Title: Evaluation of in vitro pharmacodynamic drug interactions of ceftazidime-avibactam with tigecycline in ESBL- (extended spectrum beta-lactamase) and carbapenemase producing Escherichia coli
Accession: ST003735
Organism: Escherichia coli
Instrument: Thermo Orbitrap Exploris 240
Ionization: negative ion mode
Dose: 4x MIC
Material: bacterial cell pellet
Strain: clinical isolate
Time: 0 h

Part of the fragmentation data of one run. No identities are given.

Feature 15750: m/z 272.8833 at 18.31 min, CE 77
(116.929,100) (99.926,35) (272.883,6) (173.922,3)

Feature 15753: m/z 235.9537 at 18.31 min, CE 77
(123.993,100) (94.619,92) (102.969,90)

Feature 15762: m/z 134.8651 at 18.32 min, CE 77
(134.866,100) (99.926,14)

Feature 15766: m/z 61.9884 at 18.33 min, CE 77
(61.988,100) (45.994,7)

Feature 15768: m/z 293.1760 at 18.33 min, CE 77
(221.155,100) (236.106,67) (220.148,45) (274.881,10) (192.116,9) (293.178,8) (71.014,7) (220.172,6) (72.945,5) (105.911,5) (116.111,4)

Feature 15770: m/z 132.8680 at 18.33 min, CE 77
(132.868,100) (115.004,14) (71.014,8) (65.015,3) (113.917,3)

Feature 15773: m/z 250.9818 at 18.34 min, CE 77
(73.714,100) (203.942,86) (50.697,80)

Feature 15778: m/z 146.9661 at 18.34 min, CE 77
(61.988,100) (45.994,5) (51.208,4) (62.490,4) (43.228,4) (74.587,4) (63.330,4) (61.396,4)

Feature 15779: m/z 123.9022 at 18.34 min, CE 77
(123.902,100) (41.015,15) (82.030,11) (82.041,11)

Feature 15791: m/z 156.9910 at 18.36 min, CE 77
(59.014,100) (130.042,27)

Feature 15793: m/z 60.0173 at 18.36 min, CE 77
(60.017,100) (59.985,1)

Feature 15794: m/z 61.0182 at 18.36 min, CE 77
(61.018,100)

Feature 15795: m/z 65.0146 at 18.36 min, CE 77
(65.015,100) (43.542,1)

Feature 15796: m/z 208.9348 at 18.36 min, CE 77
(53.023,100) (72.745,97) (68.801,97)

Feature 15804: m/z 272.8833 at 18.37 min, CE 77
(116.929,100) (99.926,34) (272.882,14) (254.874,4) (94.947,3) (50.911,3)

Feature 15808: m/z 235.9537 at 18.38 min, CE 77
(92.821,100) (83.257,91) (56.712,81) (214.010,81)

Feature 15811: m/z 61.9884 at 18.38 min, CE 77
(61.988,100) (45.994,7)

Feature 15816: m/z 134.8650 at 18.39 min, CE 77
(134.866,100) (99.926,14)

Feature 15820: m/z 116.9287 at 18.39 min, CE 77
(116.929,100) (99.926,29)

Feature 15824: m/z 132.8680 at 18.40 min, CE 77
(132.868,100) (115.004,11) (71.014,7) (65.015,5) (89.024,3)

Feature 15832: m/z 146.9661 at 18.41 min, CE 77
(61.988,100) (63.660,5) (75.261,4) (77.812,4) (44.609,4)

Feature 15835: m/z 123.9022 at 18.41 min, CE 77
(123.902,100) (41.015,43) (82.041,18) (41.999,9)

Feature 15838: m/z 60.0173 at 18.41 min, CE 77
(60.017,100) (59.985,1)

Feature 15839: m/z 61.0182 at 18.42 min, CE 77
(61.018,100) (60.993,1)

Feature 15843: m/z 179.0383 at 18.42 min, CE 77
(49.207,100) (59.320,100) (69.252,94) (64.414,91) (111.110,90) (53.790,85) (127.596,81)

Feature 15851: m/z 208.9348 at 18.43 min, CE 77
(56.537,100) (78.306,98) (76.969,95) (69.927,94) (66.314,92) (105.391,90) (62.240,86)

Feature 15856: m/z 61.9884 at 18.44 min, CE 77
(61.988,100) (45.994,7)

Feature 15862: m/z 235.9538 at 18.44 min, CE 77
(68.646,100) (174.107,92) (140.343,90) (55.367,83) (57.820,82) (177.895,74)

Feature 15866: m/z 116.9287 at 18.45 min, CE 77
(116.929,100) (99.926,34) (90.010,1) (64.154,1) (42.232,1)

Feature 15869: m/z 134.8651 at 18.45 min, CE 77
(134.866,100) (99.926,11) (92.025,2) (58.026,2)

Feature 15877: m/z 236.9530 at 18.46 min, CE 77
(116.929,100) (99.926,40) (100.934,5) (109.287,3) (74.258,3) (62.613,3) (103.263,3) (114.717,3)

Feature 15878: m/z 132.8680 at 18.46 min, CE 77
(132.868,100) (65.015,8) (115.004,7) (106.041,5) (71.014,4)

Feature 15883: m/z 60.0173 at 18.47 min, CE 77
(60.017,100) (59.985,1)

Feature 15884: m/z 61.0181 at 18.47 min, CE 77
(61.018,100)

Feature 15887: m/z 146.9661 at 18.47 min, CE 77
(61.988,100) (108.144,4) (121.551,4) (80.535,4)

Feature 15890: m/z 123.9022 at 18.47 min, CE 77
(123.902,100) (41.015,26) (82.041,12) (82.030,11) (94.030,8)

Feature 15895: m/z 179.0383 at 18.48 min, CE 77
(123.333,100) (75.464,97) (43.945,95) (44.422,82)

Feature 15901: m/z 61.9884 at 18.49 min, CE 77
(61.988,100) (45.994,7)

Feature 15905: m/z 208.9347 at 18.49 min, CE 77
(89.436,100) (117.157,94) (135.780,92) (55.023,75)

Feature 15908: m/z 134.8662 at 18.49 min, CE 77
(134.866,100) (99.926,10) (47.023,3) (129.014,3)

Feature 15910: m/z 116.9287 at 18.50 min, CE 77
(116.929,100) (99.926,28)

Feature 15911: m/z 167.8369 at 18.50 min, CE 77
(132.868,100) (167.837,11) (109.659,3) (55.650,3) (89.234,3) (111.796,3)

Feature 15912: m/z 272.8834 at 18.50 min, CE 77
(116.929,100) (99.926,27) (272.884,14) (254.871,4) (264.289,4) (107.930,3) (253.205,3)

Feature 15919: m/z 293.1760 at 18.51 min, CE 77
(221.155,100) (236.105,73) (220.147,50) (274.882,9) (192.115,7) (71.014,6) (220.172,6) (161.951,4) (130.030,3)

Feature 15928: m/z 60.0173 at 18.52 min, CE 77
(60.017,100) (59.985,1) (59.014,1)

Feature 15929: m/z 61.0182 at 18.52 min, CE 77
(61.018,100) (60.993,1)

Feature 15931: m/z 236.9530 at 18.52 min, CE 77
(116.929,100) (99.926,33) (100.934,5)

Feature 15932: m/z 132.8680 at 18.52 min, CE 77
(132.868,100) (115.004,4) (65.015,4) (130.872,3) (95.968,2)

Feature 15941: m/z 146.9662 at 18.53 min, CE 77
(61.988,100) (133.914,5) (57.977,4) (91.948,4) (80.877,4) (72.910,4) (85.092,4)

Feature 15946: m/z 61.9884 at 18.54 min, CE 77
(61.988,100) (45.994,7)

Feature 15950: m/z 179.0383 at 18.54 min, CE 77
(65.063,100) (94.413,95) (108.885,77) (52.698,76)

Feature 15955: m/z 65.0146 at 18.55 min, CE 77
(65.015,100) (61.748,1)

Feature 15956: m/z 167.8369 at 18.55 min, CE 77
(132.868,100) (167.837,10) (45.307,4) (44.797,3) (54.302,3) (122.392,3) (67.369,3) (50.837,3) (43.434,3) (80.260,3) (68.389,3)

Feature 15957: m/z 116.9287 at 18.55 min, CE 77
(116.929,100) (99.926,28) (90.010,1) (59.935,1) (73.030,1)

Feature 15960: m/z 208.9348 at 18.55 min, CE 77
(57.090,100) (55.338,93) (85.842,89) (95.569,82)

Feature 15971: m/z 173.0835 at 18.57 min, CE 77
(154.948,100) (76.970,28) (100.910,3)

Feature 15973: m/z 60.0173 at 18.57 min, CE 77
(60.017,100) (59.985,1)

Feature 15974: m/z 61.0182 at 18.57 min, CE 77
(61.018,100) (42.910,1)

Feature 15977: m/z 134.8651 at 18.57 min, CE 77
(134.866,100) (99.926,11)

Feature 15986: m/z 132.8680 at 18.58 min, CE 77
(132.868,100) (65.015,5) (115.003,5) (106.041,4) (71.014,3) (108.021,3) (130.952,3) (57.950,3)
